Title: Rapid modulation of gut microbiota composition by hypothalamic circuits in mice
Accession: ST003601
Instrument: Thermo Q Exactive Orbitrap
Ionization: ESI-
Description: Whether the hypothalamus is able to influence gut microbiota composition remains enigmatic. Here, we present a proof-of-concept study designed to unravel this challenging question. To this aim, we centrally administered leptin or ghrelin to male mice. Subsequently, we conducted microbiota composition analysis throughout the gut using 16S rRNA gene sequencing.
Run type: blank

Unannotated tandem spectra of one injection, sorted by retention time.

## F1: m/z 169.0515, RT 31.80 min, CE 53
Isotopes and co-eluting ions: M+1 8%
134.866 100
91.992 44
75.952 35
61.988 34
94.944 31
74.085 31

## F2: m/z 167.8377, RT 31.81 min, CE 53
132.869 100
167.838 14
129.192 11
69.372 10
98.647 10
127.046 9
55.700 9

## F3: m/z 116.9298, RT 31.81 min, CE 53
100.927 100
91.991 13
66.010 10
94.839 9
70.810 8
72.382 8
55.552 8
75.775 8
63.241 7

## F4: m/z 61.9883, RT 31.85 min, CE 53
61.988 100

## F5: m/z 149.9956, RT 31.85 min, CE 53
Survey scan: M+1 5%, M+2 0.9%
149.996 100
106.006 71
91.992 30
103.987 14
138.864 14
81.077 13

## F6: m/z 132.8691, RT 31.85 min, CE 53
68.996 100
132.869 80
112.987 15
99.927 7
115.923 6
91.993 6
71.014 4

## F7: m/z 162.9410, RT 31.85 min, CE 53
61.988 100
118.995 6

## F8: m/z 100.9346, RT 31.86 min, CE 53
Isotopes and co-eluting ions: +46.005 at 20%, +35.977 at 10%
100.935 100
78.870 15
60.018 12
53.050 12
53.022 12

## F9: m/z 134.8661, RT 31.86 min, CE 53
134.867 100
99.927 42
71.759 4
100.467 4
74.567 4
53.820 3

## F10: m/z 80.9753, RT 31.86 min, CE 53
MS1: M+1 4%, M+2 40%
78.553 100
55.279 95
62.740 94
50.621 92
61.070 88

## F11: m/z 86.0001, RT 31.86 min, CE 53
56.378 100
72.069 91

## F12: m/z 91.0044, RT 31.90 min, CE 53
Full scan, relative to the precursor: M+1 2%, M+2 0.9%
53.715 100
61.834 95
52.348 86

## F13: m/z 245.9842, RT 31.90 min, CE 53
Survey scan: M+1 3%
61.988 100

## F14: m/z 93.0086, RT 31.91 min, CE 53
93.010 100
65.014 71
65.999 27
64.007 16
78.047 11

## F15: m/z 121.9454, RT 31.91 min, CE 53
61.988 100

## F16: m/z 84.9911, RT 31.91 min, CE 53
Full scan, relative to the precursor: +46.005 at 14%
84.991 100

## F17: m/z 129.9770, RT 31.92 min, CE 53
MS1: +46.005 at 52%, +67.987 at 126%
61.988 100
91.991 7
66.961 4
72.996 4

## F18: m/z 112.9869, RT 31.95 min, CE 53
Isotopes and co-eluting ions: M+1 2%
68.996 100
112.987 4

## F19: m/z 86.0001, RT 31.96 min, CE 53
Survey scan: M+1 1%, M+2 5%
86.000 100
53.659 3
70.464 3

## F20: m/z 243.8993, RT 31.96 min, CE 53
61.988 100
89.927 4
243.900 3

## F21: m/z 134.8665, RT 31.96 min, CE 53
134.867 100
99.927 38
91.993 7
91.988 5
65.041 4
124.928 4
120.974 4
102.966 4
52.905 3
55.935 3

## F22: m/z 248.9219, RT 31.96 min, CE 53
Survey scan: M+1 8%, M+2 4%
99.927 100
61.988 45
219.766 9
67.036 8
51.081 7

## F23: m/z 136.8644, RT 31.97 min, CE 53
136.864 100
99.927 50
79.958 30
65.998 29
93.035 15

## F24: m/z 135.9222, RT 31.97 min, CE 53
61.988 100
84.029 7
59.023 5

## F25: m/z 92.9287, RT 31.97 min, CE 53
65.015 100
92.929 38
65.999 31
64.007 30
90.028 13
63.064 12

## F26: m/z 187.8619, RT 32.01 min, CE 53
61.988 100
141.869 63
159.880 42
187.862 6
91.993 3

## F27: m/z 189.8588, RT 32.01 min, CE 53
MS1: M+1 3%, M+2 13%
61.988 100
143.866 44
161.877 35
189.860 6

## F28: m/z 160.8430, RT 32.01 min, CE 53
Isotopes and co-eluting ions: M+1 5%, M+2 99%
160.843 100
94.085 6
124.879 6
159.174 5
50.047 5
51.025 4

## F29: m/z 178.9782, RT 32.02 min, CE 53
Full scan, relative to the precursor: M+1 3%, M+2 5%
84.991 100
107.500 6
50.298 5

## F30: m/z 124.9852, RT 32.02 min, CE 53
61.988 100
91.991 5
97.378 4
84.687 4
95.166 3
80.120 3
74.434 3

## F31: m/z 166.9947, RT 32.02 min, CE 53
68.996 100
132.870 34
133.223 11
165.256 11
97.430 11
113.545 10
66.974 10

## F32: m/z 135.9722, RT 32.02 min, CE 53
61.988 100
135.972 21
100.927 7
74.875 6

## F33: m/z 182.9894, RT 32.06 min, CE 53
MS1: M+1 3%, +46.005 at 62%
68.996 100
112.987 27

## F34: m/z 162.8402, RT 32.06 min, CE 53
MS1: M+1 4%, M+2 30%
61.988 100
162.841 27
118.994 5

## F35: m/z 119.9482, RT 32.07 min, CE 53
61.988 100

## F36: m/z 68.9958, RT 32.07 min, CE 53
69.010 100

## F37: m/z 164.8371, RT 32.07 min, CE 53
61.988 100
164.837 85
91.992 34
136.095 22
66.039 19
52.948 17

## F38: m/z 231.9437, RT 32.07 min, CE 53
61.988 100
99.927 16
91.990 4

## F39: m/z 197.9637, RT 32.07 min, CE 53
61.988 100
68.996 38
162.841 27
91.992 9
160.844 8
112.987 7
160.807 7

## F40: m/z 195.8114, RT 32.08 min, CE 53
160.843 100
61.988 47
91.992 34
195.812 29
53.074 18

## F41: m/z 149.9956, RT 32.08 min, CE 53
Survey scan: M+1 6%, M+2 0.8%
91.991 100
127.081 48
58.994 47
63.905 46
78.993 44

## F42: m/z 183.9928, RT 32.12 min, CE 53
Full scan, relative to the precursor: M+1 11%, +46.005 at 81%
68.996 100
69.999 48
113.990 18
112.987 10

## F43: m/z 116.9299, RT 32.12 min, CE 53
99.927 100
116.930 53

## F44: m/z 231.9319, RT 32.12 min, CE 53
61.988 100
99.927 12
146.967 4

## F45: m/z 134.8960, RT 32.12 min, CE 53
134.896 100
99.927 63
102.908 6
80.915 6

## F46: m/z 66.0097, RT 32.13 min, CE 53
66.010 100
50.930 1

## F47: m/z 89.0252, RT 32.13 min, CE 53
89.025 100
53.722 15
55.941 14

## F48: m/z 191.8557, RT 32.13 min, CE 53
61.988 100
145.864 29
92.999 19
163.874 15
100.889 8

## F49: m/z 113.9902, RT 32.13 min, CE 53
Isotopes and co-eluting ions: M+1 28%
69.999 100
68.996 81
106.634 19
82.214 18
110.520 16
107.234 16
104.379 16
59.186 15
63.663 15

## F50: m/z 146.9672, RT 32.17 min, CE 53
61.988 100

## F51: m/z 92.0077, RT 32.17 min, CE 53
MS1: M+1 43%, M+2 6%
81.699 100
60.434 80
61.500 76
63.896 75
58.263 63
